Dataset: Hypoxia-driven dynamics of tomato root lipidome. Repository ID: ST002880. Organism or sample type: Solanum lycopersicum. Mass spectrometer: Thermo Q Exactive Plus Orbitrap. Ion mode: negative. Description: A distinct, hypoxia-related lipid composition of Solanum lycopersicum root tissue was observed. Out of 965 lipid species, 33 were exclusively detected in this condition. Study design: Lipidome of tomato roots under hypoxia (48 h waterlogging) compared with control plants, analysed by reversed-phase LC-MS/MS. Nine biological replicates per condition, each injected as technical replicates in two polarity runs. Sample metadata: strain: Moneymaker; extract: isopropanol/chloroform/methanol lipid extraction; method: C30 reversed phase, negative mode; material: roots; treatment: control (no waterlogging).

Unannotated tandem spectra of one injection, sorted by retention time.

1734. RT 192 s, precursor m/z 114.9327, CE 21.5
# Product m/z | Relative
114.9327 | 999
99.9243 | 648
97.9300 | 88
70.9212 | 83
68.9942 | 38

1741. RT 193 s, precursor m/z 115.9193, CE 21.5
# Product m/z | Relative
115.9194 | 999
99.9243 | 101

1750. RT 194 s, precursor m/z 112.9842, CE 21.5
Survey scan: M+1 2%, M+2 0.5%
# Product m/z | Relative
68.9942 | 999
112.9843 | 103

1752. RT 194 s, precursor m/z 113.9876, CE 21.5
# Product m/z | Relative
68.9943 | 999
69.9976 | 843
97.9299 | 739
70.0420 | 684
113.9876 | 185
101.1285 | 76
67.9793 | 65

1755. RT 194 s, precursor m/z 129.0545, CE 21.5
# Product m/z | Relative
99.9244 | 999
71.0283 | 905
71.0328 | 623
71.0360 | 502
85.0277 | 362
78.1021 | 272
93.9245 | 272

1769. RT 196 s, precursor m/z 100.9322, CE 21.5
# Product m/z | Relative
100.9321 | 999
83.9292 | 12

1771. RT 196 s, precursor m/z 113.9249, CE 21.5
# Product m/z | Relative
113.9249 | 999
68.9942 | 175
69.9976 | 161
97.9298 | 105
71.0291 | 37
71.0329 | 36
71.0361 | 17
50.9822 | 14
70.0282 | 14
104.0298 | 12
82.0878 | 12

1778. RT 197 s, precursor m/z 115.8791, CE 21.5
# Product m/z | Relative
99.9244 | 999
115.8770 | 63

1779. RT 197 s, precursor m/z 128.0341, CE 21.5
# Product m/z | Relative
128.0339 | 999
71.0317 | 757
71.0351 | 622
71.0270 | 346
111.0060 | 240

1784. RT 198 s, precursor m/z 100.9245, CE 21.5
# Product m/z | Relative
100.9322 | 999
100.9246 | 685
99.9244 | 483
100.8929 | 7
101.0225 | 7
100.8992 | 6
99.8925 | 5

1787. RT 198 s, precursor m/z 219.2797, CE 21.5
# Product m/z | Relative
219.1750 | 999
219.2194 | 7
219.1308 | 7
219.1397 | 5

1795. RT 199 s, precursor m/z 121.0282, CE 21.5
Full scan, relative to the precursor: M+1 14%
# Product m/z | Relative
121.0281 | 999
71.0310 | 107
71.0346 | 67
71.0241 | 37
89.9793 | 36
53.0277 | 29

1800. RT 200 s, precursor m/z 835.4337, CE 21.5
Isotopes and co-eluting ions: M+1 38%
# Product m/z | Relative
129.0909 | 999
71.0323 | 574
115.0751 | 520
125.0235 | 410
71.0358 | 363
101.0595 | 351
59.0122 | 201
71.0266 | 148

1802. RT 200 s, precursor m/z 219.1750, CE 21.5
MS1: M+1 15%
# Product m/z | Relative
219.1750 | 999
70.1475 | 12

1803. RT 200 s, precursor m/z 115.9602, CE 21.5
# Product m/z | Relative
99.9243 | 999
115.9578 | 68

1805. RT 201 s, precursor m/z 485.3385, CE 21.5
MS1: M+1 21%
# Product m/z | Relative
288.2931 | 999
485.3363 | 997
71.0316 | 329
71.0354 | 234
309.9458 | 93
189.7750 | 91
307.7830 | 91
213.0575 | 90
114.9092 | 85

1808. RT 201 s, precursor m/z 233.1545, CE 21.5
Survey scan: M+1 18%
# Product m/z | Relative
233.1544 | 999
70.2695 | 174
188.9431 | 32
70.2730 | 22
218.5988 | 22
85.3252 | 20
51.8629 | 18

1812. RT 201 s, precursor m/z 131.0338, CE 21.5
# Product m/z | Relative
99.9243 | 999
113.9248 | 987
87.0437 | 217
85.0646 | 97
131.0337 | 84

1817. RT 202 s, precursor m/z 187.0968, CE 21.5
# Product m/z | Relative
187.0968 | 999
125.0958 | 463
113.9250 | 206
99.9243 | 106
98.9377 | 75
97.9298 | 62
142.9274 | 58
116.9273 | 56
158.8919 | 46
115.9190 | 44
150.1453 | 37
142.8976 | 32

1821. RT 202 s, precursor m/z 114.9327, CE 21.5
# Product m/z | Relative
114.9327 | 999
99.9243 | 825
97.9299 | 114
68.9942 | 76

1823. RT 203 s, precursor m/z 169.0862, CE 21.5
# Product m/z | Relative
125.0959 | 999
134.8939 | 388
169.0865 | 305
71.0310 | 232
71.0351 | 168
125.0592 | 80
141.0905 | 74

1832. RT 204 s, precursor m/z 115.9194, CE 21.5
# Product m/z | Relative
115.9194 | 999
99.9244 | 103

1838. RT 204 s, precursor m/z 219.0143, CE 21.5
# Product m/z | Relative
219.1750 | 999
219.2188 | 7
219.1306 | 7

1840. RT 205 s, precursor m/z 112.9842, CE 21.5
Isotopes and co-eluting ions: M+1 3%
# Product m/z | Relative
68.9943 | 999
112.9843 | 107

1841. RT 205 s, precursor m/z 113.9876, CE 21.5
# Product m/z | Relative
68.9943 | 999
69.9977 | 735
70.0413 | 644
97.9298 | 517
113.9878 | 165

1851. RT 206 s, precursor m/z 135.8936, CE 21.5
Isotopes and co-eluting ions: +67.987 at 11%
# Product m/z | Relative
135.8935 | 999
71.0326 | 154
99.9240 | 127
71.0289 | 113
71.0360 | 104
99.9693 | 49

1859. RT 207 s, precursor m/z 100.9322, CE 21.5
# Product m/z | Relative
100.9321 | 999
57.0332 | 6
57.0413 | 6
77.0850 | 5
53.0277 | 5

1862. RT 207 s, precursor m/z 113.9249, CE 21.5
# Product m/z | Relative
113.9249 | 999
68.9942 | 147
69.9976 | 139
97.9299 | 99

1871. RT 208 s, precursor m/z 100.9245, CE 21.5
# Product m/z | Relative
100.9246 | 999
83.9292 | 10

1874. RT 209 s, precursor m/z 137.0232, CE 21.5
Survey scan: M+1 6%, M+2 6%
# Product m/z | Relative
137.0232 | 999
93.0334 | 972
93.0443 | 452
129.9266 | 193
99.9240 | 182
90.9508 | 174
